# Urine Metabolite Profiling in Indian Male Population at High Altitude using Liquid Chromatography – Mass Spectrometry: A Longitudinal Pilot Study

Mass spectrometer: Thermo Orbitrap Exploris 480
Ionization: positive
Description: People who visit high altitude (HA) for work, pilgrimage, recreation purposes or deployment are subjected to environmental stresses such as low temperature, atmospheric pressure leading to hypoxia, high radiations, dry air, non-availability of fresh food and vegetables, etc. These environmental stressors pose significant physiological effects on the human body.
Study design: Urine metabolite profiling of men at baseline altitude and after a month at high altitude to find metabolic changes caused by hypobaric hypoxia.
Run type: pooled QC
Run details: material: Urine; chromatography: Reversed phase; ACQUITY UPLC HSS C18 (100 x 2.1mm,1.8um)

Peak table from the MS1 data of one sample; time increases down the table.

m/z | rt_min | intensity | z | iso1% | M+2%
191.1068 | 5.11 | 5.7e6 | - | - | -
317.1235 | 5.11 | 5.4e6 | - | - | -
148.0395 | 5.11 | 4.2e6 | - | - | -
330.1915 | 5.11 | 3.6e6 | - | - | -
144.1020 | 5.11 | 3.5e6 | - | - | -
328.1029 | 5.11 | 3.4e6 | - | - | -
160.0759 | 5.11 | 2.8e6 | - | - | -
167.0704 | 5.11 | 2.8e6 | - | - | -
207.0266 | 5.11 | 2.5e6 | - | - | -
211.1331 | 5.11 | 2.4e6 | - | - | -
418.1351 | 5.12 | 1.3e7 | - | - | -
269.1135 | 5.12 | 8.1e6 | - | - | -
200.1284 | 5.12 | 6.9e6 | - | - | -
218.1389 | 5.12 | 5.4e6 | - | - | -
190.1076 | 5.12 | 5.1e6 | - | - | -
244.1546 | 5.12 | 4.5e6 | - | - | -
166.0500 | 5.12 | 4.1e6 | - | - | -
320.1165 | 5.12 | 3.9e6 | - | - | -
261.0794 | 5.12 | 3.3e6 | - | - | -
225.0761 | 5.12 | 3.1e6 | - | - | -
390.1950 | 5.12 | 3.0e6 | - | - | -
207.0654 | 5.12 | 2.8e6 | - | - | -
167.1068 | 5.12 | 2.7e6 | - | - | -
172.0970 | 5.12 | 2.5e6 | - | - | -
410.1565 | 5.12 | 2.5e6 | - | - | -
342.1915 | 5.14 | 2.2e7 | 1 | 17 | -
156.1021 | 5.14 | 2.0e7 | - | - | -
545.1378 | 5.14 | 2.0e7 | 1 | 22 | -
174.1126 | 5.14 | 2.0e7 | 1 | 9 | -
174.1490 | 5.14 | 1.5e7 | - | - | -
182.0813 | 5.14 | 7.6e6 | - | - | -
344.1344 | 5.14 | 4.9e6 | - | - | -
358.1137 | 5.14 | 3.3e6 | - | - | -
466.2289 | 5.14 | 3.0e6 | - | - | -
217.1589 | 5.14 | 2.8e6 | - | - | -
279.1012 | 5.15 | 9.6e6 | - | - | -
170.0602 | 5.15 | 6.3e6 | - | - | -
441.1510 | 5.15 | 5.2e6 | - | - | -
203.0818 | 5.15 | 4.8e6 | - | - | -
566.2271 | 5.15 | 4.5e6 | - | - | -
144.0809 | 5.15 | 3.8e6 | - | - | -
230.1025 | 5.15 | 3.6e6 | - | - | -
119.0856 | 5.15 | 3.3e6 | - | - | -
339.1080 | 5.15 | 2.6e6 | - | - | -
344.2283 | 5.17 | 1.7e7 | - | - | -
329.2074 | 5.17 | 1.6e7 | - | - | -
195.0878 | 5.17 | 1.2e7 | - | - | -
409.1645 | 5.17 | 1.1e7 | 1 | 25 | -
134.0602 | 5.17 | 6.4e6 | - | - | -
225.1236 | 5.17 | 6.3e6 | - | - | -
244.1313 | 5.17 | 5.9e6 | - | - | -
305.1247 | 5.17 | 5.6e6 | - | - | -
327.2016 | 5.17 | 5.6e6 | - | - | -
404.2284 | 5.17 | 5.2e6 | - | - | -
401.2036 | 5.17 | 3.7e6 | - | - | -
356.1934 | 5.17 | 3.5e6 | - | - | -
198.1127 | 5.17 | 2.8e6 | - | - | -
198.0585 | 5.17 | 2.7e6 | - | - | -
360.1769 | 5.17 | 2.6e6 | - | - | -
114.0914 | 5.17 | 2.6e6 | - | - | -
236.1648 | 5.19 | 1.4e7 | - | - | -
300.1808 | 5.19 | 1.1e7 | - | - | -
147.0765 | 5.19 | 8.6e6 | - | - | -
507.2443 | 5.19 | 4.0e6 | - | - | -
344.1820 | 5.19 | 4.0e6 | - | - | -
591.4219 | 5.19 | 4.0e6 | - | - | -
422.2027 | 5.19 | 3.2e6 | - | - | -
381.1763 | 5.19 | 3.1e6 | - | - | -
301.0856 | 5.19 | 2.6e6 | - | - | -
217.0974 | 5.20 | 7.3e6 | - | - | -
390.1400 | 5.20 | 7.3e6 | - | - | -
436.2084 | 5.20 | 4.2e6 | - | - | -
225.0615 | 5.20 | 3.4e6 | - | - | -
245.1496 | 5.20 | 2.4e6 | - | - | -
115.0754 | 5.22 | 1.8e7 | - | - | -
433.1458 | 5.22 | 3.4e6 | - | - | -
481.2086 | 5.24 | 2.3e7 | 1 | 32 | -
831.2875 | 5.24 | 5.2e6 | - | - | -
265.0978 | 5.24 | 3.6e6 | - | - | -
381.1880 | 5.25 | 1.9e7 | 1 | 21 | -
316.2121 | 5.25 | 1.1e7 | - | - | -
303.0744 | 5.25 | 1.0e7 | 1 | 27 | -
226.3715 | 5.25 | 9.0e6 | - | - | -
101.0710 | 5.25 | 8.3e6 | - | - | -
493.2663 | 5.25 | 7.7e6 | - | - | -
229.1549 | 5.25 | 6.1e6 | - | - | -
358.2075 | 5.25 | 6.1e6 | - | - | -
219.1130 | 5.27 | 1.7e7 | 1 | 25 | -
310.1763 | 5.27 | 8.9e6 | - | - | -
220.0970 | 5.27 | 7.2e6 | - | - | -
102.0550 | 5.27 | 2.7e6 | - | - | -
320.1606 | 5.28 | 4.9e6 | - | - | -
328.1757 | 5.28 | 4.2e6 | - | - | -
318.1007 | 5.28 | 2.8e6 | - | - | -
527.2505 | 5.30 | 3.5e6 | - | - | -
265.0916 | 5.30 | 2.9e6 | - | - | -
246.1702 | 5.32 | 1.8e7 | - | - | -
304.2121 | 5.32 | 7.0e6 | - | - | -
264.1266 | 5.32 | 6.5e6 | - | - | -
217.1072 | 5.32 | 5.6e6 | - | - | -
